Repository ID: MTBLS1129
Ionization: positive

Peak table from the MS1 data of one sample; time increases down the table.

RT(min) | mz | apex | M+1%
8.59 | 413.633 | 4.8e3 | -
8.59 | 167.034 | 4.8e3 | -
8.60 | 247.167 | 6.0e3 | -
8.61 | 354.288 | 4.9e3 | -
8.62 | 261.133 | 1.2e4 | -
8.63 | 229.139 | 1.1e4 | -
8.64 | 234.040 | 2.1e4 | -
8.64 | 550.627 | 9.3e3 | 38
8.64 | 220.026 | 6.4e3 | -
8.64 | 401.338 | 3.9e3 | -
8.65 | 669.415 | 3.6e3 | -
8.65 | 808.578 | 9.7e3 | -
8.66 | 236.070 | 5.7e3 | -
8.66 | 459.302 | 9.8e3 | 36
8.66 | 481.286 | 5.8e3 | 32
8.66 | 403.238 | 4.6e3 | 28
8.66 | 235.043 | 3.3e3 | -
8.67 | 248.055 | 4.5e3 | -
8.67 | 427.299 | 4.0e3 | -
8.67 | 229.142 | 9.4e3 | -
8.67 | 504.359 | 5.9e3 | 37
8.69 | 229.139 | 9.5e3 | -
8.70 | 280.098 | 3.9e3 | -
8.71 | 139.099 | 3.2e3 | -
8.71 | 805.548 | 3.2e3 | -
8.72 | 229.142 | 1.0e4 | -
8.73 | 149.082 | 5.4e3 | -
8.73 | 428.334 | 3.3e3 | -
8.74 | 177.114 | 3.4e3 | -
8.75 | 321.314 | 5.0e3 | 34
8.76 | 359.235 | 4.4e3 | -
8.76 | 383.206 | 4.2e3 | -
8.77 | 247.163 | 3.8e3 | -
8.78 | 230.138 | 3.6e3 | -
8.78 | 236.070 | 4.3e3 | -
8.82 | 236.073 | 4.1e3 | -
8.82 | 247.170 | 3.6e3 | -
8.83 | 312.326 | 1.5e4 | 21
8.84 | 164.118 | 3.8e3 | -
8.86 | 441.298 | 1.1e4 | 26
8.86 | 419.314 | 5.4e3 | 24
8.87 | 560.502 | 1.1e4 | 36
8.87 | 520.508 | 1.5e4 | 37
8.89 | 429.368 | 3.4e3 | -
8.90 | 383.204 | 4.4e3 | -
8.91 | 229.142 | 7.9e3 | -
8.92 | 576.410 | 7.3e3 | -
8.94 | 236.070 | 3.7e3 | -
8.94 | 248.055 | 3.8e3 | -
8.98 | 383.204 | 4.5e3 | -
9.00 | 220.023 | 5.8e3 | -
9.00 | 280.096 | 7.9e3 | -
9.00 | 310.310 | 6.9e3 | -
9.00 | 167.992 | 6.5e3 | -
9.00 | 393.227 | 4.7e3 | -
9.01 | 359.243 | 4.9e3 | -
9.02 | 149.931 | 2.2e4 | 2
9.02 | 124.202 | 5.6e3 | -
9.02 | 760.580 | 3.6e3 | -
9.02 | 236.073 | 3.8e3 | -
9.03 | 455.313 | 4.0e3 | -
9.04 | 581.364 | 3.9e3 | -
9.04 | 444.330 | 3.9e3 | -
9.04 | 248.055 | 3.3e3 | -
9.08 | 357.137 | 3.5e3 | 37
9.08 | 190.956 | 3.5e3 | -
9.12 | 220.023 | 5.6e3 | -
9.13 | 279.096 | 1.2e4 | -
9.13 | 190.958 | 3.8e3 | 7
9.14 | 147.931 | 2.2e4 | -
9.17 | 217.104 | 1.2e4 | -
9.22 | 248.055 | 3.2e3 | -
9.24 | 338.343 | 3.4e3 | -
9.25 | 188.958 | 3.9e3 | -
9.25 | 236.073 | 3.7e3 | -
9.26 | 220.023 | 5.1e3 | -
9.28 | 190.957 | 3.4e3 | -
9.29 | 782.559 | 3.2e3 | -
9.33 | 279.092 | 1.1e4 | -
9.33 | 236.070 | 3.8e3 | -
9.36 | 279.096 | 1.1e4 | -
9.37 | 236.073 | 3.5e3 | -
9.39 | 279.092 | 1.1e4 | -
9.41 | 279.096 | 1.0e4 | -
9.43 | 217.104 | 1.2e4 | -
9.45 | 429.372 | 1.0e4 | -
9.50 | 312.327 | 1.7e4 | -
9.50 | 310.314 | 1.2e4 | -
9.50 | 316.928 | 5.6e3 | -
9.50 | 318.928 | 3.5e3 | -
9.51 | 758.566 | 5.2e3 | 40
9.51 | 236.073 | 4.8e3 | -
9.51 | 760.582 | 4.2e3 | 43
9.51 | 782.564 | 4.2e3 | 40
9.52 | 234.040 | 1.7e4 | -
9.52 | 359.241 | 5.6e3 | -
9.52 | 488.358 | 4.7e3 | -
9.52 | 780.547 | 3.3e3 | -
9.52 | 190.107 | 3.3e3 | -
9.53 | 220.026 | 5.5e3 | -
9.54 | 217.104 | 1.3e4 | -
9.56 | 163.098 | 4.4e3 | -
9.57 | 279.092 | 1.2e4 | -
9.59 | 581.364 | 5.2e3 | -
9.60 | 220.023 | 4.9e3 | -
9.63 | 137.107 | 4.9e3 | -
9.65 | 236.073 | 4.2e3 | -
9.73 | 429.377 | 3.6e3 | 35
9.73 | 220.026 | 5.3e3 | -
9.73 | 429.371 | 3.8e3 | 33
9.77 | 532.381 | 5.2e3 | -
9.77 | 236.073 | 4.1e3 | -
9.78 | 236.070 | 4.7e3 | -
9.79 | 136.021 | 5.4e3 | -
9.80 | 217.107 | 1.3e4 | -
9.81 | 279.092 | 1.0e4 | -
9.84 | 248.055 | 3.5e3 | -
9.84 | 236.073 | 4.9e3 | -
9.87 | 416.363 | 6.0e3 | 33
9.96 | 220.026 | 5.1e3 | -
9.96 | 247.170 | 3.2e3 | -
9.99 | 158.964 | 5.3e3 | -
10.00 | 209.202 | 2.0e4 | -
10.00 | 338.347 | 1.0e4 | -
10.00 | 312.327 | 8.9e3 | -
10.00 | 141.001 | 8.0e3 | -
10.00 | 316.931 | 7.5e3 | -
10.00 | 280.095 | 4.2e3 | -
10.01 | 236.073 | 6.0e3 | -
10.01 | 220.023 | 5.4e3 | -
10.01 | 760.581 | 3.3e3 | -
10.01 | 413.265 | 5.5e3 | -
10.02 | 450.292 | 3.7e3 | -
10.02 | 357.137 | 3.4e3 | 24
10.07 | 226.952 | 5.4e3 | -
10.09 | 123.092 | 1.4e4 | -
10.12 | 247.167 | 3.8e3 | -
10.12 | 248.055 | 3.6e3 | 18
10.14 | 558.484 | 1.4e4 | 34
10.14 | 518.493 | 7.7e3 | 37
10.15 | 492.478 | 3.6e3 | -
10.15 | 450.290 | 3.5e3 | -
10.16 | 220.023 | 5.5e3 | -
10.16 | 406.263 | 3.2e3 | 25
10.20 | 248.055 | 3.2e3 | -
10.20 | 236.070 | 6.1e3 | -
10.21 | 532.383 | 6.0e3 | 35
10.21 | 220.026 | 5.7e3 | -
10.21 | 782.562 | 3.8e3 | -
10.24 | 413.265 | 5.5e3 | 27
10.25 | 450.288 | 3.6e3 | -
10.25 | 236.073 | 5.5e3 | -
10.29 | 532.388 | 4.3e3 | -
10.36 | 236.070 | 6.1e3 | -
10.38 | 532.388 | 4.7e3 | -
10.39 | 247.167 | 3.7e3 | -
10.39 | 406.264 | 3.2e3 | -
10.41 | 220.026 | 4.8e3 | -
10.41 | 576.415 | 4.2e3 | -
10.42 | 247.163 | 3.8e3 | -
10.44 | 236.070 | 5.8e3 | -
10.46 | 220.023 | 5.1e3 | 16
10.47 | 248.055 | 3.3e3 | -
10.48 | 220.026 | 5.7e3 | -
10.49 | 164.117 | 4.2e3 | -
10.49 | 152.117 | 3.5e3 | -
10.50 | 274.273 | 4.0e3 | -
10.50 | 338.342 | 1.0e4 | -
10.50 | 141.000 | 1.0e4 | -
10.50 | 393.212 | 9.6e3 | -
10.50 | 310.311 | 8.5e3 | -
10.50 | 312.325 | 7.5e3 | -
10.50 | 167.993 | 7.3e3 | -
10.50 | 316.931 | 6.6e3 | -
10.50 | 370.351 | 5.3e3 | -
10.50 | 409.266 | 3.3e3 | -
10.50 | 262.129 | 3.2e3 | -
10.51 | 111.091 | 2.0e4 | 9
10.51 | 138.103 | 1.2e4 | -
10.51 | 150.102 | 8.8e3 | -
10.51 | 109.075 | 7.5e3 | -
10.51 | 230.138 | 4.8e3 | -
10.51 | 369.350 | 4.1e3 | -
10.52 | 126.066 | 3.5e3 | -
10.52 | 139.096 | 3.3e3 | -
10.52 | 97.076 | 1.2e4 | -
10.55 | 279.092 | 1.2e4 | -
10.55 | 230.141 | 5.1e3 | -
10.56 | 185.114 | 1.1e4 | -
10.56 | 444.330 | 3.4e3 | -
10.57 | 488.355 | 5.0e3 | 34
10.57 | 301.076 | 7.2e3 | 25
10.57 | 447.903 | 7.0e3 | -
10.57 | 204.122 | 5.2e3 | -
10.58 | 106.059 | 2.6e4 | -
10.58 | 361.235 | 2.5e4 | -
10.58 | 166.107 | 1.9e4 | -
10.58 | 236.070 | 1.4e4 | -
10.58 | 149.931 | 1.3e4 | -
10.58 | 121.965 | 1.2e4 | -
10.58 | 326.877 | 7.7e3 | 19
10.58 | 425.214 | 6.0e3 | -
10.58 | 254.141 | 5.4e3 | -
10.58 | 316.928 | 4.6e3 | -
10.58 | 62.931 | 3.7e3 | -
10.58 | 669.416 | 2.4e4 | 26
10.58 | 217.104 | 2.3e4 | -
10.58 | 359.241 | 1.9e4 | 16
10.58 | 457.269 | 1.4e4 | -
10.58 | 189.113 | 8.9e3 | -
10.58 | 191.128 | 5.8e3 | -
10.58 | 243.941 | 4.4e3 | -
10.58 | 515.887 | 3.8e3 | -
10.58 | 295.165 | 3.6e3 | -
10.58 | 216.122 | 3.6e3 | -
10.58 | 517.386 | 3.2e3 | -
10.59 | 479.250 | 2.2e4 | -
10.59 | 148.086 | 1.6e4 | -
10.59 | 576.409 | 1.2e4 | -
10.59 | 713.438 | 1.2e4 | 32
10.59 | 532.384 | 1.1e4 | -
10.59 | 664.463 | 6.8e3 | -
10.59 | 207.123 | 6.3e3 | -
10.59 | 162.102 | 6.2e3 | -
10.59 | 463.216 | 5.3e3 | -
10.59 | 177.113 | 5.0e3 | -
10.59 | 610.183 | 4.6e3 | -
10.59 | 431.256 | 3.5e3 | -
10.59 | 900.563 | 1.9e4 | -
10.59 | 309.087 | 1.4e4 | -
10.59 | 163.097 | 1.2e4 | -
10.59 | 481.263 | 8.0e3 | -
10.59 | 495.244 | 7.6e3 | -
10.59 | 352.895 | 4.7e3 | -
10.60 | 802.538 | 2.4e4 | -
10.60 | 816.582 | 2.4e4 | -
10.60 | 726.555 | 2.1e4 | -
10.60 | 764.546 | 1.8e4 | 70
10.60 | 818.595 | 1.7e4 | -
10.60 | 860.613 | 1.6e4 | 35
10.60 | 858.579 | 7.1e3 | -
10.60 | 749.517 | 7.0e3 | -
10.60 | 866.510 | 5.5e3 | -
10.60 | 494.810 | 2.5e4 | -
10.60 | 757.540 | 2.2e4 | -
10.60 | 791.559 | 2.1e4 | -
10.60 | 385.902 | 1.9e4 | -
10.60 | 405.787 | 1.8e4 | 45
10.60 | 842.520 | 1.6e4 | -
10.60 | 386.761 | 1.6e4 | 41
10.60 | 793.074 | 1.5e4 | -
10.60 | 328.899 | 1.5e4 | -
10.60 | 406.793 | 1.4e4 | -
10.60 | 425.783 | 1.4e4 | -
10.60 | 776.549 | 1.3e4 | -
10.60 | 339.288 | 1.2e4 | -
10.60 | 240.965 | 1.1e4 | -
10.60 | 743.589 | 9.5e3 | -
10.60 | 870.537 | 9.2e3 | -
10.60 | 402.766 | 9.0e3 | -
10.60 | 423.766 | 8.8e3 | -
10.60 | 791.051 | 8.7e3 | -
10.60 | 544.338 | 8.2e3 | -
10.60 | 346.256 | 7.1e3 | -
10.60 | 894.534 | 6.0e3 | -
10.60 | 747.484 | 5.1e3 | -
10.60 | 852.679 | 5.1e3 | -
10.60 | 438.247 | 4.4e3 | -
10.61 | 424.778 | 2.6e4 | -
10.61 | 473.231 | 2.5e4 | -
10.61 | 718.572 | 2.3e4 | -
10.61 | 489.229 | 2.2e4 | 26
10.61 | 463.749 | 2.2e4 | -
10.61 | 385.278 | 2.0e4 | -
10.61 | 797.622 | 1.9e4 | -
10.61 | 426.816 | 1.9e4 | 45
10.61 | 362.236 | 1.8e4 | -
10.61 | 343.192 | 1.8e4 | -
10.61 | 385.755 | 1.8e4 | -
10.61 | 577.517 | 1.7e4 | 39
10.61 | 395.758 | 1.7e4 | 42
10.61 | 372.272 | 1.6e4 | -
10.61 | 370.750 | 1.5e4 | -
10.61 | 730.569 | 1.5e4 | -
10.61 | 331.845 | 1.3e4 | -
10.61 | 800.631 | 1.3e4 | -
10.61 | 383.760 | 1.3e4 | -
10.61 | 822.638 | 1.3e4 | -
10.61 | 390.768 | 1.2e4 | -
10.61 | 223.987 | 1.2e4 | -
10.61 | 478.763 | 1.1e4 | -
10.61 | 447.216 | 1.1e4 | -
10.61 | 490.813 | 1.1e4 | -
10.61 | 336.220 | 1.0e4 | -
10.61 | 717.588 | 9.8e3 | -
10.61 | 361.274 | 9.8e3 | -
10.61 | 364.257 | 9.5e3 | -
10.61 | 381.741 | 9.4e3 | -
10.61 | 845.537 | 9.1e3 | -
10.61 | 689.555 | 8.1e3 | -
10.61 | 159.945 | 7.8e3 | -
10.61 | 771.608 | 7.8e3 | -
10.61 | 475.214 | 7.4e3 | -
10.61 | 405.287 | 7.0e3 | -
10.61 | 360.851 | 6.9e3 | -
10.61 | 476.307 | 6.4e3 | -
10.61 | 716.548 | 5.6e3 | -
10.61 | 435.305 | 5.4e3 | -
10.61 | 497.198 | 5.2e3 | -
10.61 | 655.558 | 5.1e3 | -
10.61 | 433.276 | 5.1e3 | -
10.61 | 491.217 | 5.1e3 | -
10.61 | 438.792 | 4.9e3 | -
10.61 | 316.913 | 4.4e3 | -
10.61 | 611.542 | 3.9e3 | -
10.61 | 100.956 | 2.5e4 | -
10.61 | 426.321 | 2.4e4 | 34
10.61 | 605.553 | 2.2e4 | 44
10.61 | 627.532 | 2.1e4 | 44
10.61 | 603.533 | 2.1e4 | 46
10.61 | 143.980 | 1.6e4 | -
10.61 | 625.518 | 8.2e3 | 46
10.61 | 522.385 | 7.6e3 | -
10.61 | 394.746 | 7.5e3 | -
10.61 | 384.765 | 7.3e3 | -
10.61 | 601.512 | 7.3e3 | -
10.61 | 173.928 | 7.0e3 | -
10.61 | 279.096 | 6.7e3 | -
10.61 | 599.502 | 6.6e3 | -
10.61 | 433.807 | 5.9e3 | -
10.61 | 295.171 | 5.4e3 | -
10.61 | 523.202 | 5.3e3 | -
10.61 | 312.919 | 5.3e3 | -
10.61 | 526.326 | 5.2e3 | -
10.61 | 493.234 | 4.8e3 | -
10.62 | 124.956 | 1.8e4 | -
10.62 | 463.257 | 1.2e4 | -
10.62 | 299.888 | 1.2e4 | -
10.62 | 167.986 | 1.2e4 | -
10.62 | 347.818 | 9.1e3 | -
10.62 | 925.507 | 8.3e3 | 49
10.62 | 265.900 | 7.5e3 | -
10.62 | 575.508 | 7.4e3 | -
10.62 | 601.522 | 6.4e3 | -
10.62 | 132.902 | 4.5e3 | -
10.62 | 505.736 | 3.9e3 | -
10.62 | 163.989 | 2.2e4 | -
10.62 | 126.970 | 1.1e4 | -
10.62 | 407.761 | 8.2e3 | -
10.62 | 135.991 | 4.4e3 | -
10.63 | 369.351 | 1.3e4 | 29
10.63 | 182.962 | 1.2e4 | -
10.63 | 99.512 | 9.3e3 | -
10.63 | 231.138 | 6.9e3 | -
10.63 | 108.961 | 6.5e3 | -
10.63 | 117.958 | 6.3e3 | -
10.63 | 100.510 | 4.9e3 | -
10.63 | 204.887 | 4.3e3 | -
10.63 | 174.954 | 2.5e4 | -
10.63 | 115.962 | 1.8e4 | -
10.63 | 91.504 | 1.1e4 | -
10.63 | 238.943 | 1.1e4 | -
10.63 | 176.952 | 7.9e3 | -
10.63 | 156.984 | 7.7e3 | -
10.63 | 149.081 | 7.2e3 | -
10.63 | 127.967 | 6.4e3 | -
10.63 | 184.985 | 5.2e3 | -
10.63 | 245.914 | 5.0e3 | -
10.63 | 69.993 | 4.2e3 | -
10.63 | 293.855 | 4.2e3 | -
10.63 | 213.888 | 4.1e3 | -
10.63 | 491.227 | 3.4e3 | -
10.64 | 118.064 | 1.3e4 | -
10.64 | 125.082 | 1.3e4 | -
10.64 | 197.916 | 1.1e4 | -
10.64 | 186.955 | 1.0e4 | -
10.64 | 237.862 | 7.0e3 | -
10.64 | 201.973 | 5.5e3 | -
10.64 | 259.895 | 5.0e3 | -
10.64 | 266.935 | 4.9e3 | -
10.64 | 209.939 | 4.8e3 | -
10.64 | 154.004 | 4.6e3 | -
10.64 | 229.939 | 3.7e3 | -
10.64 | 184.002 | 1.9e4 | -
10.64 | 278.891 | 1.2e4 | -
10.64 | 68.993 | 1.1e4 | -
10.64 | 272.933 | 8.5e3 | -
10.64 | 101.950 | 5.2e3 | -
10.64 | 294.862 | 3.7e3 | -
10.65 | 111.983 | 1.7e4 | -
10.65 | 278.894 | 1.1e4 | -
10.65 | 61.008 | 1.0e4 | -
10.65 | 98.512 | 7.7e3 | -
10.65 | 231.904 | 7.5e3 | -
10.65 | 280.883 | 5.3e3 | -
10.66 | 258.887 | 1.2e4 | -
10.66 | 280.887 | 4.8e3 | -
10.66 | 99.986 | 3.2e3 | -
10.67 | 149.956 | 7.4e3 | -
10.67 | 392.815 | 1.2e4 | -
